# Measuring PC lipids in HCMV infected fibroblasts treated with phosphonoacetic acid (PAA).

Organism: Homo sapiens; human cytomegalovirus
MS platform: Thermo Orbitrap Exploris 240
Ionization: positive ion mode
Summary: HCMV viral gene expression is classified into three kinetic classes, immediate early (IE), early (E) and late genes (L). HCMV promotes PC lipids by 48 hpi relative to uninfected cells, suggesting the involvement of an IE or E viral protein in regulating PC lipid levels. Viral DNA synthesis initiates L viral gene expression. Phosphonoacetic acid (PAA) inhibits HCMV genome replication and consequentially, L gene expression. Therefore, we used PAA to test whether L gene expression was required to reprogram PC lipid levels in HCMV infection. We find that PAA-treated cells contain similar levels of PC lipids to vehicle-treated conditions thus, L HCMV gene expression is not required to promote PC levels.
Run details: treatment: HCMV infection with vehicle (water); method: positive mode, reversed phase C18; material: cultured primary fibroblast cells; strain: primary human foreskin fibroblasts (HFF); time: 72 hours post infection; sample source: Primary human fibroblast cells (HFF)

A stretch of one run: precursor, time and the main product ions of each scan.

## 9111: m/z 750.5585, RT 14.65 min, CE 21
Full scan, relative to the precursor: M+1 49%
88.1120 999 / 750.5578 644

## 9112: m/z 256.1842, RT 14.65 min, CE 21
256.1840 999 / 194.0092 45 / 125.1072 9 / 88.0757 6 / 157.0795 6

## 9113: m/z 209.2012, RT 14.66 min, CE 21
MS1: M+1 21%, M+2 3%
209.2010 999 / 149.0233 44 / 167.0338 6

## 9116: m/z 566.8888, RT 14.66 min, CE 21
300.3091 999 / 158.9643 917 / 299.3050 884 / 311.3143 854 / 430.9146 805 / 328.3401 778 / 282.2796 726 / 310.3098 610 / 283.2837 597 / 309.3268 501 / 327.3398 459 / 61.0833 423 / 342.3051 399 / 162.1984 384 / 62.9833 374 / 75.9810 345

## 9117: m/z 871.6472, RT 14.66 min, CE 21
209.2011 999 / 355.6812 135 / 869.9521 127 / 611.9974 125 / 817.8071 124 / 555.3593 124 / 728.8157 117

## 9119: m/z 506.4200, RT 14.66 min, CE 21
116.1071 999 / 127.8570 844 / 91.8785 813 / 417.8410 789 / 124.9705 767 / 280.2076 705

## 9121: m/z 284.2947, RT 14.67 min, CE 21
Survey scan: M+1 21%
284.2946 999 / 284.0558 12

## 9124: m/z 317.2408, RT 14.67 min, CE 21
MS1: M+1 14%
102.1277 999 / 297.0713 113 / 307.3059 108 / 121.0633 88

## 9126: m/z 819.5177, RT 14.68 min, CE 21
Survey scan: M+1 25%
156.1744 999 / 140.1329 747 / 577.7365 669 / 221.0145 620 / 572.4662 615 / 339.8359 582 / 578.7864 578 / 629.7729 566 / 292.2810 561 / 93.1240 535

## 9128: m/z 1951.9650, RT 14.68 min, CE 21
1432.3541 999 / 1487.3153 859 / 1023.4410 798 / 324.8965 762 / 748.1642 751 / 848.8385 700 / 199.7491 691 / 932.9753 681 / 451.7282 667 / 979.1555 659 / 303.3951 652 / 155.4368 603

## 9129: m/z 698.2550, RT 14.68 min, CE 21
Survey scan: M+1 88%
698.2549 999 / 221.0845 648 / 295.1034 474 / 202.0887 447 / 511.8036 257 / 239.0954 257 / 479.5241 255 / 363.8109 250 / 576.9535 249 / 587.3541 245 / 325.3005 226 / 82.9495 225

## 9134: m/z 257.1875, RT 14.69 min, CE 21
257.1874 999 / 195.0130 23 / 196.0056 17 / 65.9175 12 / 194.0093 11 / 133.8711 10 / 210.8276 10 / 146.9359 10 / 188.0719 10

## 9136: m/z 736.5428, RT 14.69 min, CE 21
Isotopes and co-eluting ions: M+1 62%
736.5423 999 / 663.4539 153 / 607.3907 131 / 551.3289 115 / 420.2490 33 / 422.3696 29 / 88.1124 29 / 212.0723 28 / 724.8312 28 / 710.4196 27 / 99.0417 27 / 477.3407 26 / 283.2245 25

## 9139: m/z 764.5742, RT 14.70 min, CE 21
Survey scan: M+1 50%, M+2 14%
102.1277 999 / 103.1312 289 / 227.6219 146 / 81.4921 124

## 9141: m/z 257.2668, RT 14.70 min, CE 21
257.2669 999 / 196.0052 21 / 195.0125 16 / 52.9590 9

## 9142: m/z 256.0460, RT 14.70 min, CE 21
256.0460 999 / 194.0092 709 / 125.1073 105

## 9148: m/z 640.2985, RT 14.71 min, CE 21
102.1277 999 / 251.9679 197 / 76.0954 177 / 607.3201 177

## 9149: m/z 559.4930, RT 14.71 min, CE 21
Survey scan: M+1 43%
517.4449 999 / 103.3129 576 / 84.8213 556 / 375.5262 527 / 106.1407 522 / 82.8411 518 / 197.6664 498 / 63.7504 478

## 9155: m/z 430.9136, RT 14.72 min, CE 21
158.9640 999 / 430.9139 214 / 64.9774 165 / 60.0809 111 / 379.0613 41 / 83.0329 32 / 180.0828 31

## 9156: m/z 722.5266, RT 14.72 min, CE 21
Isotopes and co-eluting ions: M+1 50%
722.5267 999 / 663.4526 351 / 607.3908 328 / 551.3285 223 / 495.2657 95 / 664.4577 29 / 347.0011 26 / 507.5430 26 / 184.8303 26 / 389.7268 23 / 391.1812 22 / 75.9723 22 / 718.6938 21 / 257.1967 20

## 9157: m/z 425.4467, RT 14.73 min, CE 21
158.9642 999 / 110.0507 737 / 58.9876 735 / 312.1589 578 / 160.8038 573

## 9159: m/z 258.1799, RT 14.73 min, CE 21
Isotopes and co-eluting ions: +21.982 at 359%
258.1792 999 / 196.0052 105 / 50.0233 37 / 98.0974 37 / 140.0104 36 / 80.9577 36 / 102.1002 36 / 66.0192 36 / 131.0869 34

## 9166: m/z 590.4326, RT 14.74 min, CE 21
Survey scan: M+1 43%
102.1278 999 / 590.4293 425 / 96.8697 260 / 114.8544 253 / 497.3853 252 / 300.2058 239 / 369.3767 238

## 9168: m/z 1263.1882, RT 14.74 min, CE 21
1263.1969 999 / 776.8281 109 / 1021.6159 107 / 1187.2944 102 / 998.9528 101 / 326.9380 95 / 258.7939 86

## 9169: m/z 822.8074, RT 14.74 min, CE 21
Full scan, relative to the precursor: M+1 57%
369.3531 999 / 357.5975 899 / 140.7904 875 / 173.6644 830 / 114.1158 803 / 209.5636 727 / 89.7627 719

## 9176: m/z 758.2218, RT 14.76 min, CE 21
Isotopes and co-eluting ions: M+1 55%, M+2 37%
758.2212 999 / 299.0618 250 / 359.0302 127 / 415.0364 122 / 429.0883 120 / 355.0705 102 / 281.0516 96 / 503.1069 93 / 221.0845 65 / 149.0447 59 / 239.0951 54 / 341.0187 52 / 184.0734 43 / 225.0428 36 / 255.9558 32 / 234.8699 26 / 348.9817 26 / 278.1292 25

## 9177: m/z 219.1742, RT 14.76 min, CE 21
219.1743 999 / 177.0908 30 / 145.9054 24 / 170.9039 21

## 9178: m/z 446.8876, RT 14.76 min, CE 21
174.9380 999 / 149.0233 342 / 291.9037 256 / 51.0297 253 / 164.1647 252 / 65.0037 246 / 55.9121 238 / 153.9676 231 / 161.0663 219 / 70.9447 212 / 88.8835 202

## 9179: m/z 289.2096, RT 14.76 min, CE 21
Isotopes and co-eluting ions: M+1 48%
88.1122 999 / 71.0409 157 / 120.1596 138 / 211.2269 129

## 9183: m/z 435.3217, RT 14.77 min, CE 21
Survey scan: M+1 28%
435.3257 999 / 149.8271 400 / 54.8992 352 / 219.2367 351 / 373.0497 349 / 61.9885 345 / 97.9373 340

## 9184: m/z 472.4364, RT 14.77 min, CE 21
102.1279 999 / 341.7946 382 / 330.3800 374 / 404.9050 323 / 205.0126 317 / 102.1239 312 / 69.9210 310 / 184.9947 279

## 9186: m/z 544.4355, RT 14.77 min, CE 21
227.0836 999 / 224.0203 558 / 354.3004 524 / 488.7517 520 / 361.1537 474 / 167.9937 466 / 347.6730 458 / 477.9684 450 / 65.9979 412

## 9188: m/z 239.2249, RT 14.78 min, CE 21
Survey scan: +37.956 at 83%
102.1277 999 / 89.0596 120 / 133.0860 110 / 97.0818 67

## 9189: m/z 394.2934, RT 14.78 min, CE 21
209.1173 999 / 394.2986 870 / 151.0284 633 / 71.0856 577 / 150.0267 545 / 135.0890 491 / 69.8810 486 / 58.0414 473 / 103.8753 439 / 116.1247 433 / 56.9013 413

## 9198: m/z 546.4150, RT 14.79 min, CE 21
156.1381 999 / 202.0657 596 / 477.6661 439 / 125.0307 425 / 279.1462 422 / 263.2931 417 / 481.3216 400 / 158.9640 397

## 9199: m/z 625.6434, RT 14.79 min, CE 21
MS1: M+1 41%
88.1121 999 / 625.6388 457 / 513.2549 304 / 186.0541 170 / 200.0667 167 / 451.7963 167 / 327.6590 159 / 370.3535 155 / 518.7943 140 / 550.6785 129

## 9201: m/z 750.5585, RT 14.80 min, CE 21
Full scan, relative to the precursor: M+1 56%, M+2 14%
88.1120 999 / 750.5581 627

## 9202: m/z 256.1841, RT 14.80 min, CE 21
256.1840 999 / 194.0092 40 / 125.1070 6 / 88.0756 5 / 174.1060 5

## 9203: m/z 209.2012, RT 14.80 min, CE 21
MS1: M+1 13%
209.2010 999 / 149.0233 40 / 167.0337 5

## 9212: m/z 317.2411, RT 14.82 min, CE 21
102.1277 999 / 274.7260 117 / 219.1329 109 / 279.6929 103 / 277.3296 95 / 290.2678 93

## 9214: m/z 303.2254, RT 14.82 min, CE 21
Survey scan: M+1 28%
102.1277 999 / 88.1123 104 / 172.6831 75 / 282.2374 73 / 52.6846 69

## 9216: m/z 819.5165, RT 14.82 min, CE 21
156.1748 999 / 102.1283 835 / 142.0838 521 / 332.1743 464 / 210.0155 455 / 86.9164 445

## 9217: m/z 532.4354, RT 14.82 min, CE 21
142.1227 999 / 313.1401 327 / 334.0580 293 / 308.8772 286 / 266.9154 263

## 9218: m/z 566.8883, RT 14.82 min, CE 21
158.9640 999 / 311.3139 751 / 328.3396 700 / 430.9120 696 / 300.3077 614 / 282.2786 569 / 283.2835 538 / 327.3363 450 / 310.3095 369 / 310.3296 336 / 282.2968 301 / 299.3053 290 / 285.8385 272 / 141.1177 270 / 129.0614 266 / 350.7815 260 / 135.0311 244 / 135.8830 242

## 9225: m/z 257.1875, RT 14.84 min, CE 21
257.1876 999 / 195.0129 33 / 50.0428 10 / 126.0766 9

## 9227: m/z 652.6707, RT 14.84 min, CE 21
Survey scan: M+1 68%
88.1120 999 / 652.6725 375 / 310.1154 86 / 240.8078 86 / 327.3381 81 / 327.7368 76 / 97.0144 72 / 595.8847 72 / 144.9554 68 / 134.0659 68 / 73.0420 68 / 373.3688 67 / 327.7655 65 / 305.2332 64

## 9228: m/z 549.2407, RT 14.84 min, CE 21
413.2655 999 / 113.0832 518 / 75.0310 502 / 451.5253 493 / 170.1675 487 / 474.8958 480 / 422.0043 479 / 175.0806 474

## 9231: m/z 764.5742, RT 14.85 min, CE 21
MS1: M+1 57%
102.1276 999 / 764.5743 342

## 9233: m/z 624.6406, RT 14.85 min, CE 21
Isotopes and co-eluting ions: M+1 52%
88.1120 999 / 624.6353 542 / 565.5652 204 / 513.2560 152 / 537.5381 91 / 80.9480 83 / 369.1221 79 / 282.2790 79 / 239.0977 76 / 254.1135 76 / 251.8549 73 / 432.9331 68 / 78.9492 68 / 193.9102 66 / 274.2233 66 / 345.0133 66 / 399.0795 62 / 203.1953 62

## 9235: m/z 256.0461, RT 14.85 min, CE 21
256.0461 999 / 194.0093 616 / 88.0757 90 / 125.1073 80

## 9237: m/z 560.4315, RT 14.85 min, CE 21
158.9645 999 / 170.1540 595 / 279.0757 440 / 542.3698 428 / 64.9776 407 / 142.0957 402 / 66.9557 380 / 255.0290 379 / 309.9398 376 / 152.9527 365 / 104.0718 349

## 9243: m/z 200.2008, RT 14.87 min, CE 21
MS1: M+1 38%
200.2008 999 / 140.1433 338

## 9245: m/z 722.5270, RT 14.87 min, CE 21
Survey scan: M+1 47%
722.5267 999 / 663.4523 320 / 607.3906 306 / 551.3274 187 / 495.2651 125 / 608.3932 33 / 452.8504 26 / 249.0403 26 / 153.8721 23 / 148.8195 22

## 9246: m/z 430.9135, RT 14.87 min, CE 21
158.9640 999 / 430.9149 150 / 64.9775 126 / 60.0808 93 / 187.9123 36 / 188.2330 34 / 98.9841 33 / 182.1237 32 / 168.1030 32 / 119.9885 32 / 343.0970 31 / 123.8510 30 / 88.9902 28

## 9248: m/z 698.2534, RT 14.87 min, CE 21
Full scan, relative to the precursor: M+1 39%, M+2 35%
698.2577 999 / 221.0849 459 / 295.1039 379 / 239.0953 371 / 369.1230 249 / 264.7271 247 / 102.1276 211 / 449.0489 204 / 358.2963 183

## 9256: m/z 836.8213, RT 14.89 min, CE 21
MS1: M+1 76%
369.3518 999 / 161.1325 79 / 836.8200 43 / 370.3565 35 / 697.1086 32 / 133.1537 31 / 290.2737 30 / 237.2939 29 / 97.9391 28

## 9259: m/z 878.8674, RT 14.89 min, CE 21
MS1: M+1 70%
878.8732 999 / 850.4751 698 / 496.6048 677 / 177.0324 665 / 105.1078 659 / 198.1861 653

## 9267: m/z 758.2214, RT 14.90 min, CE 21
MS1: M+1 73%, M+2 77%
758.2208 999 / 299.0613 258 / 415.0363 187 / 281.0513 165 / 359.0284 109 / 341.0182 109 / 503.1067 107 / 355.0688 97 / 429.0884 95 / 221.0838 54 / 149.0445 53 / 225.0428 46 / 184.0728 44 / 239.0947 40 / 344.9756 37 / 502.5101 33 / 377.3497 32 / 335.1461 31

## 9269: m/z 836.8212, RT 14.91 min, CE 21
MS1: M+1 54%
370.3557 999 / 158.9639 435 / 430.9119 388 / 369.3509 336 / 371.3577 289 / 271.7616 204 / 255.0071 204 / 524.5167 201 / 300.1306 184

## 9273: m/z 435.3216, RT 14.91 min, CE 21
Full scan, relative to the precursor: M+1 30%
435.3267 999 / 247.2056 197 / 87.0549 187

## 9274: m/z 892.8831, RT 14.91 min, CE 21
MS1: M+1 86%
363.3301 999 / 690.8669 974 / 222.2333 948 / 118.0619 924 / 319.0003 920 / 181.2117 882 / 516.6262 866 / 307.8960 858 / 294.1804 851 / 132.0343 751

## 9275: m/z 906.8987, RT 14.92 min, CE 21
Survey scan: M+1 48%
355.0702 999 / 429.0885 981 / 158.1206 512 / 447.2676 497 / 418.7823 488 / 436.3823 433

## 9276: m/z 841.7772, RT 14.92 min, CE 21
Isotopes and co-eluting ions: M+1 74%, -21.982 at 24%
841.7762 999 / 473.4327 67 / 452.9913 32 / 104.9120 26 / 170.1023 25 / 88.9937 24 / 243.2017 23

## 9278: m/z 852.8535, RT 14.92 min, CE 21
579.5327 999 / 831.0468 819 / 164.0710 739 / 291.0449 644

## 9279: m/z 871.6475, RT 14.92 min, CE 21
209.2014 999 / 477.2924 143 / 680.7609 133 / 179.9664 117

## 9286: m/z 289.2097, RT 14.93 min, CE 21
88.1120 999 / 85.0158 100 / 56.9208 85

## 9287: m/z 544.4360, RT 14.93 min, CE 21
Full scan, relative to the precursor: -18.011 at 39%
227.0836 999 / 205.8410 868 / 335.9245 822 / 533.2164 819 / 473.9672 790 / 475.8169 785 / 354.0609 766 / 335.8875 654

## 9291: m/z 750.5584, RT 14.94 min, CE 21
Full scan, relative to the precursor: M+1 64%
88.1120 999 / 750.5583 590

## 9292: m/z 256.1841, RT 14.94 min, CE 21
256.1841 999 / 194.0092 46 / 125.1074 8 / 88.0757 7

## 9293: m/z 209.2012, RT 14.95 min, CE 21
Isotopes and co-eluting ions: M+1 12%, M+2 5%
209.2010 999 / 149.0233 42 / 167.0339 7

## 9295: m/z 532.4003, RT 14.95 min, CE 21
142.1227 999 / 103.9154 280 / 152.9789 270 / 116.9480 247

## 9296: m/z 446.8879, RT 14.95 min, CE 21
174.9384 999 / 444.8309 451 / 149.0230 404 / 437.3266 363 / 160.2057 340 / 82.9004 335 / 142.1734 333

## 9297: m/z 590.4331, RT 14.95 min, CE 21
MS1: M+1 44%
102.1276 999 / 590.4321 221 / 334.7436 188 / 172.1895 166 / 279.2942 158

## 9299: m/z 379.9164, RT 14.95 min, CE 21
107.9668 999 / 280.0198 326 / 50.0258 319 / 60.9941 294
